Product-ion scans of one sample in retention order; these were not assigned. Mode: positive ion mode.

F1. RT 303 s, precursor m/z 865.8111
76.0727;1% | 91.0546;24% | 212.2372;16% | 218.2066;2% | 218.2338;2% | 304.2994;100%

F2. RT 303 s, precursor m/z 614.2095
62.0539;4% | 69.0705;21% | 126.0951;4% | 154.0682;14% | 157.0764;8% | 158.0591;12% | 175.0865;7% | 213.0687;100% | 214.0526;74% | 219.0503;30% | 233.2530;6% | 281.1317;32% | 303.3202;7% | 496.2106;5% | 568.1999;20% | 614.2037;9%

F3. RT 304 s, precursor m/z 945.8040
76.0722;1% | 91.0546;27% | 212.2370;18% | 304.2993;100%

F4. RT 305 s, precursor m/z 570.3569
55.9350;11% | 71.9300;3% | 72.9377;7% | 90.9482;8% | 113.9762;3% | 129.9712;5% | 131.9868;4% | 151.9766;8% | 155.9865;3% | 219.2454;4% | 238.0641;3% | 243.0678;3% | 251.0734;3% | 256.0752;3% | 265.0878;11% | 269.0838;5% | 273.0777;9% | 279.1041;11% | 283.0996;8% | 287.0941;6% | 292.1115;13% | 293.1194;7% | 294.1276;100% | 295.1352;49% | 297.1140;5% | 312.1433;9% | 313.1454;17% | 513.2873;4%

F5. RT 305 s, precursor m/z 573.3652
74.0970;13% | 131.0002;14% | 170.9949;12% | 171.0312;9% | 173.0107;12% | 174.9899;46% | 177.0057;10% | 181.0516;11% | 185.0105;37% | 187.0264;14% | 189.0054;100% | 195.0683;15% | 199.0264;42% | 203.0211;74% | 213.0420;23% | 217.0364;14% | 218.8865;12% | 227.0573;11% | 229.0730;18% | 243.0884;16% | 285.1001;24% | 295.1197;21% | 297.1356;63% | 303.1897;9% | 313.1301;45% | 315.1454;18% | 315.1898;32% | 331.1399;26%

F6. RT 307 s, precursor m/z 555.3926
161.8906;4% | 223.0672;4% | 279.1623;24% | 297.1733;100% | 303.3242;9% | 315.1837;79%

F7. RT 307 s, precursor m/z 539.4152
121.0760;13% | 157.8079;6% | 165.1522;6% | 217.2730;6% | 263.1870;11% | 281.1956;100% | 299.1519;13% | 299.2074;98% | 303.3226;11% | 317.2168;16% | 521.3761;10% | 539.4083;6%

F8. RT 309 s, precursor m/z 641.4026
56.9835;5% | 140.1453;4% | 142.9384;22% | 219.0368;8% | 219.0612;26% | 303.3192;5% | 383.1836;100% | 385.1779;71% | 514.2343;4% | 630.6664;4%

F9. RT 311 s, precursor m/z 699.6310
58.0658;12% | 91.0546;29% | 219.2548;2% | 240.2684;19% | 332.3306;100%

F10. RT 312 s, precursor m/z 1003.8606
83.0799;1% | 91.0546;33% | 240.2684;21% | 332.3307;100% | 333.3338;5% | 334.3374;1%

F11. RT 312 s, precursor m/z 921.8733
83.0797;1% | 91.0546;31% | 92.0578;2% | 240.2683;19% | 241.2723;3% | 332.3307;100% | 333.3338;16% | 334.3372;4%

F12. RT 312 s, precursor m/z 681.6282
58.0657;19% | 79.0721;3% | 91.0546;71% | 169.8742;3% | 212.2370;20% | 219.0471;17% | 240.2686;16% | 303.3145;4% | 304.2996;96% | 332.3303;100% | 443.3860;4% | 457.4687;3% | 509.5251;3%

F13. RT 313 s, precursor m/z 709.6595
58.0658;13% | 83.0798;1% | 91.0546;33% | 240.2683;20% | 332.3306;100% | 332.3660;2%

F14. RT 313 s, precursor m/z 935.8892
91.0546;27% | 219.1016;11% | 240.2681;18% | 303.3309;3% | 332.3306;100% | 332.3703;2% | 333.3324;9% | 424.2009;2% | 761.4567;3% | 768.9088;2%

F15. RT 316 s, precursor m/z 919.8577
83.0798;1% | 91.0546;25% | 240.2683;17% | 332.3306;100%

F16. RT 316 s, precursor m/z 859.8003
91.0547;28% | 240.2686;21% | 332.3308;100% | 340.8543;3% | 517.7790;3%

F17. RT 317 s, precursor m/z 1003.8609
83.0798;1% | 91.0546;29% | 240.2683;20% | 332.3306;100% | 333.3340;4% | 334.3371;1%

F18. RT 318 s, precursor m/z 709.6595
58.0658;15% | 83.0798;1% | 91.0546;38% | 240.2682;22% | 332.3306;100%

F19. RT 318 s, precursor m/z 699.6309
58.0658;13% | 91.0547;32% | 240.2684;19% | 332.3307;100%

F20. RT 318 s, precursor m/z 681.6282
58.0657;17% | 67.9583;5% | 74.9578;5% | 85.0159;5% | 90.0828;6% | 91.0546;52% | 148.8484;5% | 212.2381;16% | 219.0238;12% | 219.0491;20% | 240.2678;23% | 291.0689;6% | 303.3259;10% | 304.2989;92% | 332.3306;100% | 547.5038;6%

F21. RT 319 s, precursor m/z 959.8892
83.8769;3% | 91.0547;28% | 109.8874;3% | 151.9755;3% | 219.0480;13% | 240.2679;18% | 332.3307;100% | 500.6964;4%

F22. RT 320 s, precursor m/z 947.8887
91.0546;27% | 219.0546;7% | 240.2683;18% | 289.3137;1% | 303.3159;2% | 332.3307;100% | 332.3684;1% | 332.3780;2% | 390.8438;1%

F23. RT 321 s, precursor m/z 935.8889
83.0799;1% | 91.0546;27% | 240.2683;19% | 332.3306;100%

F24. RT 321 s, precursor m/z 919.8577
91.0546;25% | 240.2684;18% | 332.3307;100%

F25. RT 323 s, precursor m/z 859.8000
91.0545;29% | 143.8189;4% | 218.1764;8% | 218.2024;28% | 240.2681;16% | 248.7586;4% | 293.1222;4% | 303.3262;10% | 307.1329;5% | 317.0938;5% | 327.7978;5% | 332.2378;5% | 332.3302;100% | 413.7881;4% | 528.8739;5% | 552.9062;4%

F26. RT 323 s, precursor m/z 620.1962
103.1404;6% | 115.8411;5% | 131.0944;6% | 219.0475;33% | 303.1135;23% | 303.3404;12% | 390.1273;52% | 413.7874;7% | 434.1174;100% | 443.0413;6% | 620.1974;54%

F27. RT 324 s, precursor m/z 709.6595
58.0658;14% | 83.0798;1% | 91.0546;35% | 240.2682;20% | 332.3305;100%

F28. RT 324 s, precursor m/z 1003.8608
83.0798;1% | 91.0546;30% | 240.2683;21% | 332.3306;100% | 332.3647;2% | 333.3342;2%

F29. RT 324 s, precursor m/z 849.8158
91.0546;29% | 219.0393;2% | 240.2683;18% | 332.3305;100%

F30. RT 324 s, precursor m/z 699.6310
58.0658;12% | 91.0546;30% | 240.2684;20% | 332.3307;100%

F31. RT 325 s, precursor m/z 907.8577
91.0546;29% | 219.0197;1% | 219.0459;4% | 240.2683;16% | 332.3307;100% | 333.3334;2%

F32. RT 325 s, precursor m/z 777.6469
57.0830;6% | 58.0658;15% | 63.9976;5% | 91.0546;35% | 123.1104;5% | 240.2676;23% | 303.3112;8% | 303.3456;7% | 328.8892;5% | 332.3308;100% | 437.1973;6%

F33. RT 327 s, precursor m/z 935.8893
91.0546;36% | 92.0580;6% | 240.2675;19% | 241.2716;8% | 242.2730;2% | 303.3340;3% | 332.2849;5% | 332.3306;100% | 332.3648;2% | 333.3343;56% | 334.3377;14% | 916.1095;2%

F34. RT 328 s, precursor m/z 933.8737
83.0801;1% | 91.0546;29% | 240.2682;17% | 332.3307;100%

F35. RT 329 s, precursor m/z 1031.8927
90.0878;1% | 91.0546;60% | 240.2682;18% | 268.2994;21% | 303.3145;1% | 332.3305;89% | 333.3344;2% | 360.3617;100%

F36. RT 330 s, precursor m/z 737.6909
54.0564;1% | 58.0657;21% | 83.0804;1% | 91.0546;55% | 99.0249;1% | 240.2682;17% | 268.2998;17% | 303.3205;4% | 332.3307;100% | 360.3617;97% | 507.3185;1% | 723.2112;1%

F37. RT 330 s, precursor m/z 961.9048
82.8748;3% | 91.0546;57% | 219.0294;10% | 219.0553;5% | 240.2675;20% | 268.3000;21% | 303.3329;4% | 332.2851;4% | 332.3306;96% | 332.3653;2% | 339.0283;3% | 360.3621;100% | 360.4143;4% | 429.2191;3%

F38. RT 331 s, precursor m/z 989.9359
90.0873;1% | 91.0546;28% | 268.2995;20% | 360.3618;100%

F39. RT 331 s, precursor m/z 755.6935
58.0658;13% | 91.0546;31% | 219.0359;2% | 268.2995;19% | 360.3619;100%

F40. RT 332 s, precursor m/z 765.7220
58.0658;13% | 90.0872;1% | 91.0546;32% | 268.2994;20% | 360.3618;100%

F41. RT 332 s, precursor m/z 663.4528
55.0285;3% | 57.0706;29% | 70.0734;3% | 118.9837;3% | 147.1166;4% | 165.9476;3% | 219.0367;18% | 251.0459;3% | 303.3420;5% | 327.0777;42% | 383.1395;46% | 439.2029;70% | 495.1830;4% | 495.2646;100% | 551.3282;30% | 607.3870;7%

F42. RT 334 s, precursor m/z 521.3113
72.0219;2% | 78.9005;2% | 95.0860;3% | 100.8632;2% | 119.0854;5% | 165.8248;2% | 219.0267;5% | 219.0521;10% | 224.2366;4% | 318.2785;41% | 378.1797;2% | 441.3542;100% | 457.4191;3% | 471.4323;3% | 489.4406;26% | 503.4959;17%

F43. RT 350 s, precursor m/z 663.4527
55.0278;3% | 55.0313;1% | 57.0705;24% | 91.0542;1% | 147.1167;2% | 219.0449;1% | 251.0465;4% | 307.1083;2% | 327.0773;40% | 383.1399;51% | 439.2024;65% | 495.2649;100% | 551.3275;36% | 607.3893;8%

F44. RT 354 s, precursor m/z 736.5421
57.0705;13% | 74.0969;100% | 327.0786;2% | 383.1399;5% | 439.2026;7% | 495.2654;10% | 551.3267;5% | 607.3904;4%

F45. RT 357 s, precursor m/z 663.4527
55.0281;4% | 57.0705;28% | 91.0547;1% | 147.1167;2% | 251.0463;4% | 307.1086;2% | 327.0775;46% | 383.1400;54% | 439.2025;69% | 495.2650;100% | 551.3276;35% | 607.3898;8%

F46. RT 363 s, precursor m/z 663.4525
55.0281;4% | 57.0705;23% | 147.1167;2% | 251.0464;3% | 307.1090;2% | 327.0774;38% | 383.1399;49% | 439.2025;66% | 495.2648;100% | 551.3275;36% | 607.3901;8%

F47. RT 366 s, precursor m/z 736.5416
57.0705;13% | 74.0969;100% | 327.0771;2% | 383.1403;4% | 439.2024;7% | 495.2653;11% | 551.3280;6% | 607.3907;4%

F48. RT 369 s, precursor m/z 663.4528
55.0281;4% | 57.0705;22% | 147.1166;2% | 251.0465;3% | 307.1094;2% | 327.0775;39% | 383.1400;48% | 439.2025;62% | 495.2650;100% | 495.3254;2% | 551.3275;39% | 607.3901;9%

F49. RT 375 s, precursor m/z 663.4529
55.0279;3% | 55.0313;1% | 57.0705;25% | 74.0968;2% | 147.1168;2% | 218.7477;2% | 251.0471;3% | 307.1093;2% | 327.0777;37% | 383.1403;52% | 439.2028;68% | 495.2654;100% | 551.3279;39% | 607.3911;9%

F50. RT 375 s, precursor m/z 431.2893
57.0705;12% | 71.0863;5% | 74.0970;16% | 219.0507;29% | 246.2457;5% | 303.3223;7% | 431.2903;100%

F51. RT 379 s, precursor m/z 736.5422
57.0705;15% | 74.0970;100% | 89.0599;1% | 219.2224;1% | 219.2480;2% | 327.0798;2% | 383.1407;5% | 439.2033;6% | 495.2654;10% | 551.3290;6% | 607.3915;4% | 616.4557;1% | 663.4495;1%

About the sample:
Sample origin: Streptomyces sp.
Instrument: Q Exactive HF
Sample: method: high mass range acquisition
Study: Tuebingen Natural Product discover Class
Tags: Natural compounds, Streptomyces
